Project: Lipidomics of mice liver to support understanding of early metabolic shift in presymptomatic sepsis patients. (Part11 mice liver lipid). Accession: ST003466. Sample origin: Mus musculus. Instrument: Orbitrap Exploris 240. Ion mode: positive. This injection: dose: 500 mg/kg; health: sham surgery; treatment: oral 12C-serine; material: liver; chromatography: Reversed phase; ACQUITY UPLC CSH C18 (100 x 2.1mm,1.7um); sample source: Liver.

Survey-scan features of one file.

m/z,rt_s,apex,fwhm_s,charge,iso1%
792.551,492,2.0e6,9,1,49
806.567,493,2.2e7,10,1,50
822.540,493,5.4e6,9,1,49
748.528,495,4.7e6,8,1,51
778.538,504,1.8e6,9,1,49
742.538,506,3.6e7,9,1,46
796.585,506,1.9e7,9,1,50
772.585,506,1.1e7,10,1,48
832.583,506,2.6e6,9,1,51
810.600,506,3.7e7,11,1,52
764.520,507,2.6e6,11,-,-
768.590,517,3.3e6,12,1,49
766.538,520,4.4e6,12,1,48
772.585,527,1.4e7,11,1,47
794.606,528,3.7e6,14,1,54
742.538,530,3.4e6,11,-,-
724.527,537,6.9e6,10,1,44
810.601,538,1.1e7,10,1,55
731.606,540,3.0e6,9,1,45
834.600,541,3.4e8,8,1,53
856.582,541,1.9e7,8,1,57
872.556,541,5.7e6,8,1,48
202.078,542,3.1e6,9,-,-
754.538,543,4.0e6,9,1,48
798.601,543,2.5e6,16,1,50
860.616,545,8.2e6,10,-,-
756.551,545,5.5e6,9,1,44
768.554,545,4.3e6,10,1,47
750.543,545,2.5e6,13,-,-
734.569,546,9.3e7,11,1,46
861.619,547,4.7e6,10,1,31
810.600,561,7.7e6,11,1,51
703.469,561,2.7e6,13,-,-
687.496,563,3.0e6,12,1,55
682.541,564,7.2e6,9,1,53
844.536,565,2.6e6,13,1,49
771.576,565,2.5e6,8,2,93
780.061,565,2.1e6,9,2,49
760.585,566,7.6e8,11,1,46
782.567,566,4.0e7,12,1,45
783.067,566,2.9e6,10,-,-
850.556,566,2.3e6,13,1,60
798.541,566,8.7e6,11,1,48
798.600,566,3.9e6,10,1,56
779.559,567,2.5e6,10,1,41
760.467,568,1.8e6,11,1,51
818.279,570,1.5e7,9,1,82
610.184,571,3.4e6,9,1,55
560.502,576,5.5e6,7,1,36
538.519,577,9.6e6,9,1,38
520.509,577,5.9e6,10,1,37
202.078,580,8.5e6,10,1,12
894.556,581,2.2e6,14,1,57
829.577,581,2.0e6,9,2,91
203.086,581,1.9e6,8,-,-
848.556,582,1.0e7,11,1,49
821.592,582,2.3e6,10,2,119
810.600,582,1.1e9,10,1,52
792.554,582,1.1e8,9,1,49
832.582,582,3.6e7,12,1,53
814.535,582,3.4e6,11,1,45
786.601,583,8.7e7,13,1,48
808.583,585,3.6e6,16,1,53
833.087,585,2.4e6,10,-,-
836.616,587,3.7e7,10,1,54
894.186,588,5.4e6,9,1,84
818.568,588,2.4e6,11,1,67
834.219,588,2.0e6,9,1,75
858.599,589,2.2e6,7,1,45
768.555,602,3.4e6,11,-,-
809.084,603,3.0e6,11,-,-
1190.888,604,3.2e6,8,1,37
1225.882,604,2.2e6,8,-,-
769.557,604,1.8e6,10,-,-
806.076,605,2.8e6,11,2,68
202.078,606,7.4e6,10,-,-
203.086,606,2.1e6,8,-,-
786.600,607,1.1e9,10,1,48
805.575,607,3.3e6,11,-,-
1224.376,607,2.2e6,9,2,165
808.582,607,4.1e7,13,1,50
824.556,607,1.1e7,13,1,49
797.591,607,3.9e6,8,2,103
1190.390,607,2.3e6,8,1,116
870.552,608,2.8e6,14,-,-
719.540,608,1.8e6,14,-,-
876.570,609,2.4e6,13,-,-
718.538,610,4.7e6,14,-,-
812.616,611,3.0e7,12,1,51
834.599,611,2.2e6,12,1,48
658.540,612,2.2e6,11,1,50
629.454,623,4.2e6,15,-,-
774.253,623,4.1e6,9,1,74
862.251,624,2.2e6,8,1,78
613.480,625,4.7e6,22,1,47
834.220,626,1.4e7,10,1,85
848.616,626,5.9e6,9,1,59
684.556,626,2.3e6,8,-,-
841.643,626,2.1e6,11,-,-
790.535,626,1.0e7,12,1,50
770.560,627,3.8e7,10,-,-
608.525,627,9.5e6,10,1,46
1054.351,627,5.9e6,10,1,86
774.601,627,3.2e6,10,1,50
768.645,627,2.1e6,9,1,48
202.078,628,3.6e6,12,-,-
768.553,629,2.9e8,10,1,47
771.563,629,7.1e6,10,1,17
744.553,629,2.4e6,14,1,47
998.288,629,8.1e7,10,1,96
1026.319,629,4.4e6,13,1,103
806.506,629,3.2e6,11,1,49
663.454,630,5.0e7,8,1,45
680.480,630,3.3e7,9,1,45
764.575,630,3.5e6,10,1,56
736.542,631,7.6e7,10,1,51
709.515,631,1.6e7,11,1,26
722.527,631,1.3e7,10,1,51
706.496,631,3.2e6,10,1,61
702.413,631,2.0e6,10,1,36
1398.988,631,1.8e6,8,1,100
685.436,632,6.0e6,9,1,49
750.558,632,2.3e6,10,-,-
794.569,633,6.9e6,11,-,-
701.409,634,4.3e6,10,-,-
708.511,635,3.3e7,10,-,-
795.573,635,3.5e6,11,-,-
662.572,651,6.5e6,8,1,47
634.541,652,1.3e7,9,1,43
720.590,652,2.1e6,12,1,46
676.588,652,2.3e6,9,1,45
639.496,653,1.2e7,9,1,42
655.470,653,1.0e7,9,1,42
744.554,653,2.4e7,11,1,46
836.616,653,4.3e6,11,1,53
774.601,653,3.5e6,12,1,51
812.616,654,7.3e7,11,1,50
834.598,654,3.6e6,10,1,55
746.606,664,2.4e6,18,1,45
824.617,673,3.1e6,12,1,51
834.220,683,2.6e6,11,1,79
663.496,692,3.0e6,10,1,45
658.541,693,4.1e6,11,1,45
679.470,693,2.2e6,11,1,48
800.616,701,4.5e6,14,1,51
770.569,705,2.7e6,12,1,51
689.512,707,1.8e6,13,-,-
684.556,708,2.6e6,13,1,47
785.653,721,2.0e6,13,1,51
762.601,728,2.8e6,15,1,47
684.203,734,2.9e6,11,1,66
811.669,750,1.9e6,13,1,54
662.572,750,1.8e6,8,1,41
634.541,751,3.5e6,11,-,-
788.616,751,2.5e7,16,1,48
892.298,751,8.1e6,11,1,85
639.496,751,3.2e6,10,1,40
655.470,751,2.3e6,10,1,40
838.632,774,3.2e6,18,1,53
631.470,786,1.1e7,6,1,43
610.540,786,4.3e7,6,1,42
615.496,786,3.2e7,6,1,40
638.572,786,9.4e6,6,1,46
652.588,786,5.3e6,6,1,47
1208.002,786,4.6e6,5,1,81
575.503,786,1.9e6,6,1,45
774.253,788,3.8e6,5,-,-
775.254,788,3.0e6,5,1,79
1072.308,790,1.7e8,4,1,102
1101.339,790,9.4e6,5,1,97
1100.338,790,8.4e6,5,-,-
836.614,790,2.4e6,5,1,47
814.632,791,2.6e7,6,1,52
1128.370,791,1.2e7,4,1,108
202.078,791,8.8e6,4,1,13
1114.350,791,4.0e6,5,1,105
840.649,791,2.3e6,6,1,57
746.570,791,2.1e6,7,1,46
1113.334,791,1.8e6,5,-,-
636.556,792,8.3e7,4,1,43
641.512,792,4.7e7,5,1,41
664.588,792,1.7e7,4,1,42
657.486,792,1.6e7,5,1,39
1260.033,792,5.9e6,4,1,82
984.237,792,3.8e6,5,1,89
1040.301,792,2.8e6,4,1,93
285.221,792,2.5e6,4,1,20
601.518,792,2.4e6,5,1,42
619.530,792,1.9e6,5,1,61
678.603,793,8.9e6,5,1,43
848.272,793,7.8e6,4,1,79
799.669,796,3.7e6,5,1,50
796.585,796,4.5e6,5,1,53
536.613,796,1.8e6,4,1,41
773.654,797,2.1e6,5,1,48
844.647,798,2.0e6,6,1,52
840.649,803,2.3e6,5,1,52
1044.204,803,1.8e6,5,1,90
662.572,804,3.1e6,5,1,51
667.528,804,3.1e6,5,1,45
984.237,809,5.4e6,4,1,97
1040.299,809,2.5e6,4,1,93
691.527,812,4.7e6,3,1,48
686.572,812,4.3e6,3,1,48
924.270,812,4.2e6,3,1,89
708.511,812,2.9e6,36,-,-
707.501,812,2.7e6,4,-,-
966.317,814,2.9e7,3,1,94
982.258,815,2.2e6,3,1,89
813.684,816,8.9e7,5,1,53
835.666,816,1.7e7,3,1,51
851.640,816,2.3e6,3,1,59
1146.326,817,1.4e8,3,1,113
1202.389,817,1.2e7,3,1,108
1174.356,817,8.3e6,3,1,106
202.078,817,7.9e6,4,1,10
1188.365,817,3.4e6,4,1,113
1187.353,817,1.9e6,5,-,-
787.668,817,4.4e7,5,1,55
809.650,817,8.4e6,4,1,43
816.648,818,4.8e6,7,1,52
924.269,818,2.0e6,4,-,-
925.270,818,1.9e6,4,-,-
591.496,819,8.3e6,3,1,40
758.222,819,7.4e6,4,1,69
607.470,819,3.5e6,3,1,41
1160.002,819,2.1e6,3,1,79
586.541,819,2.0e6,4,1,40
617.511,822,2.4e7,5,1,40
633.486,822,8.4e6,5,1,46
1212.034,822,5.8e6,3,1,84
654.603,822,3.8e6,4,1,48
612.556,822,2.7e7,4,1,43
640.584,822,4.4e6,7,1,47
577.519,822,2.2e6,4,1,44
680.480,822,2.0e6,43,1,45
662.572,823,2.3e7,4,1,45
690.603,823,4.9e6,3,1,54
663.454,823,3.2e6,56,-,-
667.527,824,1.7e7,4,1,46
683.501,824,6.4e6,4,1,46
922.290,824,5.6e6,3,1,91
704.619,824,3.4e6,3,1,48
1238.049,824,1.9e6,3,1,89
666.603,825,4.3e6,5,1,48
638.572,826,3.4e7,4,1,42
643.527,826,2.5e7,4,1,43
659.501,826,8.8e6,4,1,44
925.271,826,4.6e6,3,1,89
680.619,826,4.1e6,4,1,46
1264.063,826,2.5e6,4,1,87
620.598,828,8.2e6,4,1,42
642.580,828,6.0e6,4,1,44
693.687,828,2.9e6,4,1,50
602.587,828,2.6e6,4,1,45
594.582,828,2.0e6,5,1,41
810.682,830,2.4e6,3,1,46
832.663,830,2.2e6,4,1,61
1176.210,830,2.1e6,5,1,114
1236.177,830,2.0e6,8,1,116
664.588,831,7.2e6,3,1,46
669.543,831,6.0e6,4,1,43
685.517,832,2.7e6,5,1,41
1026.193,832,3.8e6,4,1,99
719.702,833,3.6e6,5,1,53
646.613,834,1.1e7,4,1,46
668.595,834,8.6e6,4,1,46
628.603,834,2.8e6,4,1,43
620.598,834,5.4e6,4,1,42
642.580,834,4.7e6,5,1,43
736.543,835,1.1e7,64,1,48
1220.345,836,9.6e7,3,1,122
1276.408,836,8.2e6,3,1,112
202.078,836,4.9e6,3,1,11
1248.374,836,4.7e6,3,1,102
1263.385,836,2.4e6,4,1,93
1262.382,836,1.8e6,4,-,-
801.684,836,6.1e6,5,1,50
269.226,838,1.9e6,5,1,22
1040.336,838,2.1e7,3,1,98
669.543,840,2.2e6,4,1,42
664.588,840,2.0e6,4,1,49
1176.210,842,5.5e6,4,1,111
1233.273,842,2.3e6,4,1,102
1232.272,842,1.8e6,4,-,-
1116.243,846,4.6e6,3,1,97
634.614,846,3.2e6,4,1,49
656.595,846,3.1e6,4,1,43
996.309,847,3.3e6,4,1,93
1177.210,849,3.7e6,5,1,99
1176.210,849,3.1e6,5,-,-
833.241,849,2.2e6,3,1,80
832.240,850,2.5e6,4,-,-
966.226,851,2.5e6,3,1,93
1294.364,852,6.3e7,3,1,125
1350.427,852,7.0e6,3,1,125
202.078,852,3.1e6,5,1,14
1322.394,852,2.3e6,3,1,125
815.700,853,1.0e7,5,1,50
619.527,855,1.5e7,5,1,43
614.572,855,5.8e6,4,1,43
1216.065,855,5.0e6,3,1,81
635.501,855,4.9e6,5,1,42
579.535,855,3.7e6,4,1,40
647.459,856,3.7e6,5,1,42
645.543,857,2.2e6,4,1,45
1114.354,858,1.4e7,4,1,103
666.603,858,2.4e6,4,1,46
671.559,858,2.4e6,4,1,45
744.592,859,1.5e7,4,1,53
749.548,859,8.4e6,4,1,61
772.624,859,5.2e6,4,1,51
800.655,859,4.3e6,4,1,57
765.522,859,4.0e6,4,1,52
786.640,859,3.2e6,4,1,55
727.566,859,2.8e6,4,1,58
648.629,862,4.4e7,4,1,47
670.611,862,2.9e7,4,1,46
721.718,862,1.8e7,4,1,48
630.618,862,1.2e7,4,1,46
686.585,862,4.4e6,4,1,45
707.703,862,2.7e6,4,1,51
1318.232,862,2.6e6,3,1,93
622.613,863,9.4e6,5,1,45
695.702,863,3.6e6,4,1,53
604.603,863,3.1e6,5,1,42
644.595,864,7.0e6,5,1,44
1368.383,867,3.9e7,3,1,133
1424.446,867,4.7e6,3,1,127
1396.410,867,2.1e6,3,1,131
1070.328,867,2.2e6,3,1,99
269.226,874,2.9e7,5,1,22
1245.437,874,1.8e6,4,1,99
1188.373,875,9.0e6,4,1,113
658.611,879,2.2e6,4,1,45
636.629,879,2.0e6,4,1,48
1442.402,880,2.3e7,3,1,136
647.559,886,7.6e6,4,1,44
642.603,886,3.3e6,4,1,42
663.533,886,2.7e6,4,1,44
1262.393,890,5.9e6,4,1,117
650.645,894,3.7e6,4,1,42
672.627,894,3.6e6,4,1,48
772.685,896,1.5e7,15,1,50
699.596,896,1.3e7,7,1,49
737.546,896,2.6e6,23,1,50
758.670,896,2.3e6,7,1,49
744.654,896,2.2e6,7,1,49
721.577,896,9.6e6,8,1,45
812.655,898,2.7e6,4,-,-
812.655,904,5.1e7,4,1,60
817.610,904,2.1e7,4,1,58
868.717,904,1.7e7,4,1,63
840.686,904,9.7e6,5,1,59
854.702,904,9.1e6,4,1,63
833.584,904,8.4e6,5,1,57
795.628,904,5.2e6,4,1,63
1336.411,904,4.0e6,4,1,124
202.078,904,2.2e6,5,1,8
1467.006,912,3.8e6,5,1,92
1410.430,916,2.5e6,3,1,129
868.739,934,3.5e6,5,1,57
873.694,934,1.9e6,5,1,60
918.755,936,4.6e6,6,1,65
923.710,936,2.6e6,6,1,59
939.684,936,2.4e6,5,1,65
894.754,937,6.6e6,5,1,60
899.710,937,3.2e6,5,1,69
950.817,937,2.7e6,5,1,68
915.683,937,2.3e6,5,1,66
944.770,938,7.9e6,5,1,62
949.726,938,3.8e6,5,1,69
965.699,938,3.7e6,5,1,61
1000.833,938,2.5e6,5,1,76
849.694,948,3.4e6,6,1,60
950.816,948,2.0e6,5,1,68
844.739,949,6.7e6,6,1,57
900.799,949,3.3e6,7,1,60
865.668,949,2.0e6,5,1,57
875.710,951,1.0e7,7,1,61
891.684,951,5.8e6,7,1,59
912.801,951,4.0e6,8,-,-
870.754,953,2.4e7,7,1,63
901.725,953,1.1e7,5,1,59
926.816,953,9.6e6,8,1,62
917.699,953,5.4e6,5,1,74
924.800,953,4.1e6,6,1,78
913.805,953,2.8e6,7,1,35
896.770,953,3.1e7,5,1,65
952.832,953,1.0e7,5,1,72
938.817,953,5.0e6,5,1,68
700.628,954,9.6e6,9,1,44
202.078,954,3.4e6,7,1,10
728.658,954,2.2e6,9,1,51
920.770,955,3.0e7,5,1,67
976.832,955,9.8e6,5,1,68
756.690,955,8.2e6,9,1,51
742.674,955,2.3e6,10,1,52
946.786,955,1.5e7,4,1,62
925.725,955,9.8e6,5,1,67
